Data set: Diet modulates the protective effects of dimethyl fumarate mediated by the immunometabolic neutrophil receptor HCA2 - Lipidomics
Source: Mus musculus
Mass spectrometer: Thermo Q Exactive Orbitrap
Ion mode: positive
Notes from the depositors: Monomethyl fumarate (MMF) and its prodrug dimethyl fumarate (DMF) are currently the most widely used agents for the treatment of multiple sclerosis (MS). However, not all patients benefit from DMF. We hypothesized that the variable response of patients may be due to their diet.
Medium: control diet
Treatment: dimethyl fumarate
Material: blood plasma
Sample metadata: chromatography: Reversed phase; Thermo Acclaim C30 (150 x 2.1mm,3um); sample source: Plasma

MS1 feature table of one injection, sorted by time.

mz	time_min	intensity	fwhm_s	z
919.686	16.75	9.4e5	16	1
1024.771	16.75	8.9e5	11	1
1721.362	16.75	7.5e5	8	-
778.607	16.75	7.0e5	14	1
854.656	16.75	6.6e5	11	1
987.672	16.75	6.5e5	18	1
1055.659	16.75	6.5e5	18	1
963.626	16.75	6.3e5	14	1
872.176	16.75	5.4e5	14	-
866.657	16.75	5.0e5	14	1
1031.613	16.75	4.8e5	18	1
797.690	16.75	4.5e5	17	1
906.170	16.75	4.4e5	14	-
1313.015	16.75	4.2e5	11	2
1099.602	16.75	4.0e5	20	1
840.643	16.75	3.5e5	11	-
874.747	16.75	3.4e5	14	-
1347.009	16.75	3.3e5	11	-
939.660	16.75	3.1e5	14	2
597.488	16.75	3.0e5	18	-
899.651	16.75	2.6e5	14	-
921.714	16.75	2.6e5	20	-
1007.646	16.75	2.5e5	14	-
1259.622	16.75	2.3e5	22	1
598.490	16.75	2.0e5	16	-
1252.157	16.75	2.0e5	20	-
828.683	16.80	4.5e6	18	1
629.547	16.80	2.0e6	13	1
1109.631	16.80	1.8e6	18	1
844.677	16.80	1.7e6	24	1
850.666	16.80	9.9e5	31	1
1177.618	16.80	8.9e5	20	1
1123.648	16.80	6.9e5	18	1
990.647	16.80	3.7e5	20	1
624.591	16.80	3.3e5	10	-
589.554	16.80	3.1e5	16	-
1191.634	16.80	3.1e5	20	1
974.156	16.80	2.8e5	14	-
1194.605	16.80	2.1e5	20	-
998.755	16.85	8.8e5	9	1
1245.605	16.85	5.0e5	20	1
1167.591	16.85	2.9e5	20	1
1059.638	16.85	2.1e5	20	-
1649.372	16.89	1.0e6	6	1
954.786	16.89	5.1e5	19	1
1730.410	16.89	3.0e5	9	-
909.716	16.89	2.2e5	9	-
1313.593	16.89	2.1e5	22	-
953.793	16.89	1.9e5	19	-
794.687	16.93	7.4e6	9	1
812.699	16.93	5.7e6	11	1
632.634	16.93	3.5e6	11	1
786.638	16.93	9.1e5	11	1
902.664	16.93	5.2e5	11	1
614.623	16.93	5.2e5	9	1
753.579	16.93	3.5e5	8	1
1038.642	16.93	2.7e5	11	1
939.705	16.93	2.5e5	18	1
909.655	16.93	2.4e5	9	-
645.621	16.93	2.0e5	8	1
920.312	16.95	2.9e6	9	1
891.706	16.95	1.8e6	29	1
865.689	16.95	1.2e6	12	1
880.712	16.95	4.9e5	22	1
802.692	16.95	2.2e5	20	-
863.670	16.95	2.0e5	27	1
670.612	16.99	2.3e6	11	1
672.627	16.99	2.2e6	11	1
650.645	16.99	1.6e6	11	1
630.619	16.99	1.0e6	11	1
648.630	16.99	5.4e5	11	-
916.676	17.02	2.2e5	14	-
894.695	17.05	2.5e6	16	1
1000.776	17.08	8.0e5	10	1
813.687	17.11	4.5e5	59	1
886.751	17.13	4.4e5	42	1
646.612	17.17	2.9e6	11	1
624.630	17.17	1.9e6	11	1
684.628	17.17	8.3e5	11	1
606.620	17.17	5.4e5	11	1
1054.300	17.17	4.5e5	9	1
644.636	17.17	3.6e5	9	1
599.504	17.22	3.4e5	44	1
613.484	17.22	2.1e5	13	1
915.707	17.26	4.0e6	13	1
910.752	17.26	2.5e6	13	1
747.630	17.26	2.5e6	9	1
769.612	17.26	2.4e6	9	1
785.586	17.26	6.3e5	11	-
477.337	17.26	5.0e5	9	1
931.680	17.26	4.4e5	13	1
952.773	17.26	3.0e5	15	1
764.656	17.26	2.5e5	11	1
960.666	17.26	2.3e5	15	1
870.696	17.29	4.8e6	16	1
485.399	17.29	3.7e5	11	1
751.624	17.29	3.0e5	7	1
819.723	17.29	2.1e5	15	-
840.706	17.29	1.9e5	11	-
690.638	17.31	2.8e6	11	1
668.656	17.31	2.5e6	9	1
892.676	17.31	4.6e5	14	1
733.614	17.31	4.1e5	11	1
650.645	17.31	3.9e5	11	1
986.758	17.31	3.9e5	13	1
976.775	17.31	3.8e5	11	1
773.604	17.31	3.0e5	7	1
1008.740	17.31	2.5e5	11	1
836.698	17.31	2.1e5	9	-
600.608	17.34	8.1e5	10	1
1326.261	17.34	3.0e5	9	1
1405.235	17.34	2.3e5	7	1
618.619	17.38	7.4e6	10	1
636.629	17.38	3.6e6	10	1
1294.234	17.38	1.2e6	7	1
674.585	17.38	4.3e5	10	1
939.761	17.38	4.0e5	30	1
930.720	17.38	3.6e5	10	1
935.671	17.38	2.4e5	9	1
705.580	17.41	2.5e5	10	1
920.693	17.43	2.1e5	17	1
829.717	17.46	6.2e6	17	1
912.767	17.46	1.9e6	11	1
918.726	17.46	1.6e6	11	-
851.699	17.46	1.3e6	17	1
933.696	17.46	2.5e5	11	-
954.790	17.46	2.4e5	11	1
791.616	17.46	2.1e5	11	1
848.697	17.51	7.2e5	12	1
808.704	17.51	2.3e5	12	1
826.715	17.51	2.0e5	12	-
943.680	17.54	2.2e5	14	1
896.709	17.54	2.0e5	9	1
1176.859	17.56	5.3e5	14	1
860.736	17.56	4.0e5	11	1
858.692	17.56	2.5e5	19	1
938.723	17.56	2.3e5	12	1
689.570	17.59	9.9e5	11	1
647.559	17.59	5.7e5	9	1
684.613	17.59	5.3e5	9	1
962.757	17.59	4.2e5	9	1
984.739	17.59	2.6e5	12	1
956.804	17.59	2.4e5	20	1
919.737	17.63	6.9e6	17	1
893.722	17.63	6.4e6	17	1
879.745	17.63	2.8e6	15	1
853.730	17.63	2.5e6	15	1
914.784	17.63	1.7e6	17	1
888.767	17.63	1.6e6	17	1
634.650	17.63	9.0e5	9	1
935.710	17.63	6.2e5	15	1
656.632	17.63	5.1e5	9	1
909.693	17.63	4.9e5	17	1
597.488	17.63	3.5e5	15	1
673.575	17.63	2.4e5	18	-
995.332	17.66	8.4e5	10	1
994.332	17.66	8.3e5	10	-
715.586	17.66	3.9e5	12	1
904.716	17.66	3.7e5	20	1
988.776	17.66	2.6e5	17	1
710.630	17.66	2.4e5	12	1
627.535	17.66	2.0e5	14	1
930.787	17.66	2.0e5	18	1
932.735	17.66	1.9e5	14	1
906.720	17.69	8.2e5	11	1
911.673	17.69	7.7e5	11	1
628.375	17.69	6.3e5	11	1
836.648	17.69	3.2e5	11	1
842.698	17.69	2.1e5	26	1
960.785	17.72	3.6e5	10	1
965.812	17.72	2.9e5	15	1
835.641	17.72	2.5e5	11	-
941.722	17.72	2.4e5	77	1
638.645	17.76	1.9e6	11	1
605.549	17.76	1.5e6	10	1
608.634	17.76	6.5e5	10	1
823.642	17.76	6.1e5	11	1
1129.319	17.76	5.7e5	8	1
1128.318	17.76	4.8e5	10	-
788.654	17.76	3.7e5	15	1
698.644	17.76	3.3e5	10	1
630.617	17.76	3.0e5	11	1
660.627	17.79	2.8e6	11	1
631.564	17.79	1.3e6	11	1
620.634	17.79	4.3e5	11	1
741.601	17.81	2.8e5	11	1
736.645	17.81	2.0e5	17	1
861.658	17.87	3.2e5	15	1
893.664	17.90	3.8e5	13	1
804.684	17.90	3.3e5	23	1
704.652	17.90	3.0e5	13	1
830.698	17.94	1.5e6	23	1
964.740	17.94	1.1e6	11	1
969.695	17.94	9.1e5	13	1
683.594	17.94	6.8e5	11	1
888.708	17.94	4.8e5	11	1
602.623	17.94	3.7e5	8	1
884.710	17.94	3.1e5	19	1
944.576	17.94	2.7e5	8	1
682.670	17.94	2.7e5	10	1
1333.232	17.94	2.5e5	6	-
852.680	17.94	2.3e5	23	1
650.644	17.96	1.1e7	10	1
1322.263	17.96	6.1e6	8	1
614.623	17.96	2.7e6	10	1
880.714	17.96	1.1e6	17	1
688.599	17.96	8.8e5	10	1
1014.751	17.96	4.6e5	8	1
740.613	17.96	4.2e5	8	-
1019.709	17.96	4.1e5	10	1
709.693	17.96	3.8e5	8	1
264.268	17.96	3.0e5	8	-
1545.378	17.96	2.3e5	10	1
1620.334	17.96	2.1e5	8	1
708.697	17.96	2.1e5	8	-
827.711	17.96	2.0e5	13	1
938.726	17.96	1.9e5	17	-
895.735	18.01	4.6e6	39	1
921.751	18.01	2.5e6	19	1
735.569	18.01	6.8e5	20	1
599.503	18.01	6.2e5	13	1
963.706	18.01	3.5e5	11	-
958.748	18.01	3.2e5	14	1
843.647	18.01	2.6e5	28	1
576.506	18.01	2.6e5	32	-
887.676	18.04	4.2e5	13	1
1307.215	18.04	2.2e5	11	1
917.721	18.07	4.0e6	22	1
891.704	18.07	3.3e6	15	1
912.765	18.07	2.7e6	20	1
657.579	18.07	1.9e6	9	1
914.723	18.07	1.5e6	20	1
919.679	18.07	1.2e6	28	1
699.595	18.07	7.5e5	10	1
817.607	18.07	3.9e5	9	1
652.624	18.07	3.7e5	9	1
617.587	18.07	3.1e5	9	1
613.482	18.07	3.0e5	13	1
954.788	18.07	2.9e5	19	1
928.769	18.07	2.5e5	17	1
812.653	18.07	2.4e5	10	1
862.708	18.07	2.3e5	13	1
886.750	18.09	2.1e6	13	1
837.657	18.09	1.5e6	9	1
846.695	18.09	1.1e6	23	1
721.578	18.09	7.1e5	10	1
843.734	18.09	6.3e5	19	1
832.705	18.09	4.4e5	23	1
933.694	18.09	3.8e5	22	1
907.679	18.09	3.1e5	13	1
1128.857	18.09	2.6e5	16	1
814.666	18.09	2.0e5	7	-
711.569	18.13	1.3e6	18	1
872.709	18.18	1.2e6	21	1
937.688	18.18	2.3e5	9	1
1068.349	18.21	5.5e5	11	1
932.735	18.21	3.5e5	11	1
602.522	18.21	2.1e5	39	-
945.694	18.24	1.0e7	14	1
893.720	18.24	3.3e6	15	1
914.780	18.24	2.6e6	15	1
920.739	18.24	1.8e6	12	-
961.668	18.24	1.6e6	11	1
856.714	18.24	9.6e5	20	1
869.663	18.24	8.0e5	20	-
865.712	18.24	6.8e5	20	-
1014.788	18.24	5.4e5	14	1
1036.769	18.24	3.8e5	11	1
982.760	18.24	3.1e5	6	1
956.802	18.24	2.8e5	9	1
1058.752	18.24	2.7e5	9	1
930.786	18.24	2.6e5	19	1
615.498	18.24	2.2e5	17	1
990.753	18.28	3.0e6	12	1
888.765	18.28	2.8e6	17	1
995.709	18.28	2.4e6	12	1
1040.766	18.28	6.5e5	10	1
1202.335	18.28	6.1e5	10	1
1045.725	18.28	5.1e5	10	1
1011.683	18.28	4.2e5	12	1
819.648	18.28	3.6e5	8	-
909.694	18.28	2.4e5	15	-
674.642	18.32	3.6e6	12	1
939.704	18.32	6.9e5	16	-
644.631	18.32	2.7e5	9	-
652.660	18.34	3.0e6	12	1
890.778	18.34	1.6e6	20	1
864.708	18.34	1.1e6	19	-
867.703	18.34	9.1e5	15	1
934.749	18.34	7.2e5	16	1
622.649	18.34	6.8e5	12	1
846.731	18.34	6.0e5	9	1
634.649	18.34	5.6e5	12	1
870.666	18.34	4.6e5	22	1
1469.262	18.34	3.9e5	9	-
788.676	18.34	3.6e5	14	1
793.631	18.34	2.9e5	15	1
762.660	18.34	2.5e5	11	1
1017.767	18.34	2.5e5	9	-
767.615	18.34	1.9e5	14	1
890.723	18.39	3.5e6	28	1
833.583	18.39	3.0e6	11	1
1612.231	18.39	1.8e6	9	1
855.743	18.39	1.7e6	15	1
869.721	18.39	1.6e6	43	1
854.676	18.39	1.6e6	11	1
881.758	18.39	1.1e6	23	1
862.749	18.39	8.4e5	13	1
777.618	18.39	6.6e5	9	1
713.549	18.39	6.4e5	9	1
853.681	18.39	6.4e5	9	-
829.726	18.39	6.1e5	15	1
864.763	18.39	5.4e5	22	1
671.503	18.39	3.8e5	9	-
573.487	18.39	3.7e5	26	-
1741.319	18.39	3.6e5	9	1
603.440	18.39	3.5e5	9	-
645.487	18.39	3.4e5	11	1
1104.856	18.39	3.2e5	17	1
906.719	18.39	3.0e5	19	-
841.685	18.39	2.8e5	11	-
763.602	18.39	2.8e5	9	-
699.534	18.39	2.6e5	9	-
659.503	18.39	2.4e5	9	-
911.708	18.39	2.2e5	41	-
1740.318	18.39	2.1e5	9	-
739.565	18.39	2.0e5	9	-
535.378	18.39	1.9e5	7	-
895.678	18.43	2.6e6	28	1
941.802	18.43	4.2e5	15	-
911.653	18.43	2.7e5	28	1
967.816	18.46	7.1e5	17	1
1481.263	18.46	2.2e5	11	1
686.642	18.49	3.1e6	12	1
646.649	18.49	1.8e6	9	1
908.734	18.49	1.1e6	9	1
913.690	18.49	8.8e5	9	1
664.659	18.49	7.2e5	9	1
990.790	18.49	7.0e5	9	1
1012.767	18.49	4.6e5	12	1
942.809	18.49	4.2e5	19	1
1034.752	18.49	2.7e5	18	1
687.568	18.53	9.6e5	17	1
947.766	18.53	6.6e5	17	1
958.762	18.53	4.5e5	20	-
907.775	18.53	3.2e5	14	1
782.738	18.53	2.3e5	8	-
737.582	18.53	1.9e5	12	1
987.682	18.56	4.0e6	12	1
1008.774	18.56	9.0e5	10	1
1921.430	18.56	6.2e5	8	1
822.729	18.56	4.5e5	8	1
1007.777	18.56	3.8e5	10	-
1870.412	18.56	3.8e5	10	1
647.503	18.56	3.5e5	14	-
1130.870	18.56	3.0e5	29	-
928.737	18.56	2.8e5	17	1
899.715	18.56	2.7e5	12	-
933.907	18.56	2.3e5	10	-
1821.397	18.56	2.2e5	20	-
848.742	18.56	2.1e5	14	-
934.698	18.56	1.9e5	23	-
1016.768	18.59	3.8e6	10	1
1021.724	18.59	2.9e6	10	1
915.703	18.59	4.8e5	18	-
1037.699	18.59	4.2e5	8	1
988.820	18.59	3.4e5	12	1
709.552	18.59	2.1e5	29	1
894.723	18.62	1.7e6	10	-
1042.785	18.62	5.3e5	10	1
1047.739	18.62	3.7e5	10	1
837.655	18.62	2.5e5	10	1
840.707	18.66	2.6e6	29	1
845.662	18.66	2.2e6	27	1
738.660	18.66	1.6e6	10	1
743.615	18.66	1.6e6	10	1
717.600	18.66	1.2e6	10	1
712.644	18.66	1.1e6	10	1
814.691	18.66	5.8e5	43	-
521.456	18.66	5.7e5	11	1
1143.368	18.66	5.2e5	10	1
819.647	18.66	4.3e5	18	1
495.440	18.66	3.3e5	12	-
1820.396	18.66	2.1e5	15	-
832.703	18.66	2.0e5	13	-
861.637	18.66	1.9e5	30	1
937.667	18.70	2.0e6	18	1
892.791	18.70	1.0e6	23	1
1276.353	18.70	7.2e5	10	1
1142.366	18.70	4.3e5	10	-
990.750	18.70	2.8e5	8	1
995.710	18.70	2.6e5	8	1
430.913	18.70	2.2e5	144	-
959.762	18.70	2.1e5	22	-
897.750	18.73	3.1e6	19	1
871.736	18.73	1.5e6	20	1
923.764	18.73	1.3e6	28	1
685.610	18.73	4.3e5	9	-
919.812	18.73	3.8e5	26	-
824.746	18.73	3.5e5	12	1
